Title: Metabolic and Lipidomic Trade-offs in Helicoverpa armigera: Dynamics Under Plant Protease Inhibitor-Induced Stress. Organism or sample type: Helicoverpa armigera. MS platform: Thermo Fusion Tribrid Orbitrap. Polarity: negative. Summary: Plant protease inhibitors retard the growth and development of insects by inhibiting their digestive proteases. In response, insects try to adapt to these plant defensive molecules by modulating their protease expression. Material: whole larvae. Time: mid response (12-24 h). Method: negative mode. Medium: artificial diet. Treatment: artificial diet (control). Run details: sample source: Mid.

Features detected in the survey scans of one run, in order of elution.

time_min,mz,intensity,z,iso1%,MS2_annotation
0.97,283.061,2.8e5,1,18,
0.97,521.297,1.2e5,1,26,
1.03,580.326,2.3e5,1,33,
1.03,421.271,2.0e5,1,24,C23H37N2O5-
1.03,578.311,1.5e5,1,28,
1.03,492.274,1.4e5,1,22,
1.03,443.313,1.0e5,1,25,C23H43N2O6-
1.06,425.302,3.9e5,1,23,
1.06,309.208,2.6e5,1,19,C18H29O4-
1.06,534.228,2.2e5,1,32,
1.06,420.251,1.8e5,1,26,
1.09,393.229,1.8e5,1,23,
1.09,467.265,1.2e5,1,27,
1.09,550.314,8.7e4,1,31,
1.09,377.210,7.8e4,1,20,
1.12,395.244,2.7e6,1,24,
1.12,431.221,4.2e5,1,24,
1.12,441.250,3.0e5,1,24,C23H37O8-
1.12,285.207,1.7e5,1,17,
1.12,485.276,1.2e5,1,27,
1.12,458.240,7.9e4,1,29,
1.15,433.281,3.5e5,1,27,C22H41O8-
1.15,293.176,3.0e5,1,20,C17H25O4-
1.15,259.192,1.1e5,1,16,C14H27O4-
1.18,351.218,7.7e4,1,21,C20H31O5-
1.21,311.223,2.8e6,1,20,C18H31O4-
1.21,463.271,1.9e5,1,29,
1.21,379.211,1.2e5,1,23,
1.21,287.223,7.6e4,-,-,C16H31O4-
1.24,431.184,9.9e5,1,20,
1.24,327.229,2.4e5,1,19,
1.24,421.156,1.7e5,1,22,
1.27,617.274,4.0e5,1,31,LPI 20:5; C29H47O12P [M-H]-
1.27,263.166,1.0e5,1,17,C16H23O3-
1.30,423.287,2.7e6,1,24,C23H39N2O5-
1.30,593.274,2.0e6,1,30,LPI 18:3; C27H47O12P [M-H]-
1.30,265.148,6.5e5,1,13,
1.30,491.275,1.3e5,-,-,
1.33,542.253,1.8e5,1,37,
1.33,661.277,1.6e5,1,31,
1.33,474.263,8.2e4,1,26,
1.36,518.253,1.0e6,1,27,C24H41NO9P-
1.38,297.153,1.5e6,1,17,
1.38,313.251,8.4e4,-,-,
1.41,313.239,1.3e7,1,20,C18H33O4-
1.41,381.226,5.5e5,1,21,C19H34NaO6-
1.41,390.240,2.8e5,1,23,
1.41,627.485,2.7e5,1,38,C36H67O8-
1.41,353.245,1.3e5,1,24,C19H33N2O4-
1.41,505.258,1.3e5,1,23,LPG 18:3; C24H43O9P [M-H]-
1.41,349.215,1.3e5,1,19,
1.41,550.223,1.3e5,1,34,
1.41,649.467,8.8e4,1,44,C36H66NaO8-
1.44,449.214,1.7e5,1,20,
1.44,517.201,8.2e4,1,24,
1.47,391.262,8.0e4,1,20,
1.47,569.274,7.8e4,1,29,LPI 16:1; C25H47O12P [M-H]-
1.50,341.245,9.8e4,1,17,C18H33N2O4-
1.53,494.253,1.4e5,1,27,C22H41NO9P-
1.53,536.300,1.1e5,1,35,LPC 16:2; C24H46NO7P [M+HCOO]-
1.56,293.213,2.3e5,1,19,C18H29O3-
1.56,275.169,1.3e5,1,14,C14H27O3S-
1.59,309.175,1.3e5,1,17,
1.62,425.303,7.2e5,1,24,C23H41N2O5-
1.62,663.277,2.7e5,1,29,
1.62,379.261,1.0e5,1,20,
1.62,731.265,1.0e5,1,30,
1.62,379.157,9.4e4,1,25,C18H28NaO5S-
1.65,595.290,7.0e6,1,30,
1.65,586.316,2.0e5,1,31,LPC 20:5; C28H48NO7P [M+HCOO]-
1.68,311.169,2.7e6,1,19,C17H27O3S-
1.68,498.263,2.9e5,1,27,LPE 20:5; C25H42NO7P [M-H]-
1.71,520.269,6.8e6,1,27,C24H43NO9P-
1.71,562.316,6.1e6,1,29,
1.71,476.277,1.9e6,1,20,
1.71,630.303,2.1e5,1,34,C28H50NNaO11P-
1.71,543.254,1.7e5,-,-,
1.71,949.534,1.2e5,1,48,
1.71,991.581,1.1e5,1,59,
1.71,995.540,9.8e4,1,61,
1.74,474.264,1.3e7,1,25,
1.77,295.228,2.0e6,1,20,C18H31O3-
1.77,474.256,2.3e5,1,21,
1.77,474.249,1.1e5,1,44,
1.77,790.526,1.0e5,1,44,
1.77,474.244,9.1e4,1,27,
1.77,353.201,8.1e4,1,18,
1.80,315.254,2.7e6,1,20,C18H35O4-
1.80,542.251,6.4e5,-,-,
1.80,512.300,3.1e5,1,25,LPC 14:0; C22H46NO7P [M+HCOO]-
1.80,351.231,7.6e4,1,15,
1.83,405.276,1.2e6,1,23,
1.83,383.242,7.7e4,1,20,C19H36NaO6-
1.86,507.273,7.7e5,1,27,
1.88,355.261,1.9e6,1,20,C19H35N2O4-
1.88,610.238,2.3e5,1,30,
1.88,678.226,1.1e5,1,31,
1.88,485.069,8.7e4,1,14,
1.91,504.274,1.3e5,1,23,
1.91,423.248,9.3e4,-,-,
1.94,367.260,2.7e5,1,20,
1.94,518.290,1.3e5,1,29,C25H45NO8P-
2.00,538.316,8.0e5,1,26,
2.00,293.180,1.9e5,1,20,Myristyl sulfate; C14H30O4S [M-H]-
2.03,450.263,2.5e5,1,23,LPE 16:1; C21H42NO7P [M-H]-
2.03,559.313,9.9e4,1,32,
2.03,363.216,9.3e4,1,22,C19H32NaO5-
2.06,571.289,4.1e5,1,28,LPI 16:0; C25H49O12P [M-H]-
2.09,452.279,4.7e5,1,23,C21H43NO7P-
2.09,293.212,2.8e5,1,19,
2.12,393.172,1.5e5,1,19,C19H30NaO5S-
2.15,325.184,2.3e6,1,19,
2.15,381.276,5.1e5,1,24,
2.15,496.269,2.3e5,1,24,C22H43NO9P-
2.15,433.236,1.8e5,1,27,C21H38O7P-
2.26,564.334,5.6e7,1,30,C26H50NO7P [M+HCOO]-
2.26,597.307,1.0e6,1,29,LPI 18:1; C27H51O12P [M-H]-
2.26,632.320,8.7e5,1,33,C28H52NNaO11P-
2.26,504.311,4.4e5,1,28,C25H47NO7P-
2.26,554.305,2.2e5,1,28,
2.26,476.258,2.0e5,1,32,
2.26,1151.655,1.2e5,1,70,
2.26,526.317,1.2e5,1,36,
2.26,447.253,1.0e5,1,25,
2.26,279.234,9.0e4,1,27,
2.29,1083.667,1.5e6,1,59,
2.29,564.324,7.3e5,-,-,
2.29,564.316,5.2e5,-,-,
2.29,565.305,1.1e5,-,-,
2.32,476.281,3.4e7,1,25,C23H44NO7P [M-H]-
2.32,995.615,1.8e6,1,55,
2.32,953.568,5.4e5,1,53,
2.32,1063.603,1.7e5,1,51,
2.32,588.308,1.0e5,1,26,
2.38,479.297,7.6e4,-,-,
2.41,522.285,1.4e6,1,27,C24H45NO9P-
2.41,369.277,1.4e5,1,24,C20H37N2O4-
2.47,407.293,1.3e7,1,26,C23H39N2O4-
2.47,884.581,6.1e5,1,50,
2.47,297.244,4.3e5,1,22,C18H33O3-
2.47,926.628,3.5e5,1,56,
2.47,893.585,3.4e5,1,57,
2.47,815.594,2.5e5,1,49,
2.47,443.270,1.3e5,1,23,
2.50,485.283,8.2e6,1,32,
2.50,596.336,1.0e5,1,38,
2.50,407.277,8.4e4,-,-,
2.53,475.283,2.0e5,-,-,
2.53,975.550,8.1e4,1,53,
2.62,544.267,5.8e5,1,28,
2.65,509.289,1.7e5,1,26,
2.68,612.254,2.0e5,1,29,
2.68,700.307,1.8e5,1,32,
2.71,768.295,8.6e4,1,33,
2.76,581.316,1.3e5,1,38,
2.76,680.242,9.4e4,1,28,
2.79,339.200,5.6e5,1,20,
2.79,553.271,9.0e4,1,34,
2.82,561.329,2.3e5,1,28,
2.85,366.265,1.1e5,1,29,
2.91,372.276,7.7e4,1,21,
3.00,540.332,7.1e6,1,28,
3.00,608.318,4.7e5,1,28,C26H52NNaO11P-
3.00,676.306,2.4e5,1,30,
3.00,744.294,1.3e5,1,33,
3.15,383.292,2.7e6,1,23,C21H39N2O4-
3.15,519.267,1.1e5,-,-,
3.15,316.948,8.8e4,1,6,
3.15,435.252,8.3e4,1,29,C21H40O7P-
3.18,451.279,2.2e5,-,-,
3.21,347.172,9.9e4,1,16,
3.26,702.322,3.3e5,1,34,
3.26,770.310,1.4e5,1,34,
3.29,634.335,8.6e5,1,32,C28H54NNaO11P-
3.29,452.279,7.0e5,1,23,LPE 16:0; C21H44NO7P [M-H]-
3.29,556.319,1.3e5,1,28,C26H52ClNO7P-
3.32,566.348,2.0e7,1,30,C26H52NO7P [M+HCOO]-
3.32,1087.696,3.0e5,1,61,
3.32,506.326,1.3e5,1,27,
3.32,1155.684,9.8e4,1,58,
3.35,478.295,1.3e7,1,26,
3.35,999.644,3.3e5,1,57,
3.35,1067.631,1.1e5,1,54,
3.35,957.597,8.8e4,1,50,
3.35,566.375,8.6e4,-,-,
3.38,478.275,9.9e4,1,15,
3.38,478.279,9.0e4,1,17,
3.41,546.282,5.1e5,1,26,
3.56,409.308,3.4e6,1,25,C23H41N2O4-
3.56,477.296,2.2e5,-,-,
3.59,545.283,9.4e4,-,-,
3.68,614.269,1.8e5,1,32,
3.71,592.363,1.5e5,1,30,LPC 20:2; C28H54NO7P [M+HCOO]-
3.71,682.257,1.1e5,1,32,
3.82,395.244,1.1e5,1,23,
3.88,554.347,2.0e5,1,29,
3.91,269.212,2.6e5,1,17,C16H29O3-
3.94,495.242,1.0e5,1,33,
4.06,563.344,1.5e5,1,32,
4.34,485.283,6.5e5,1,32,
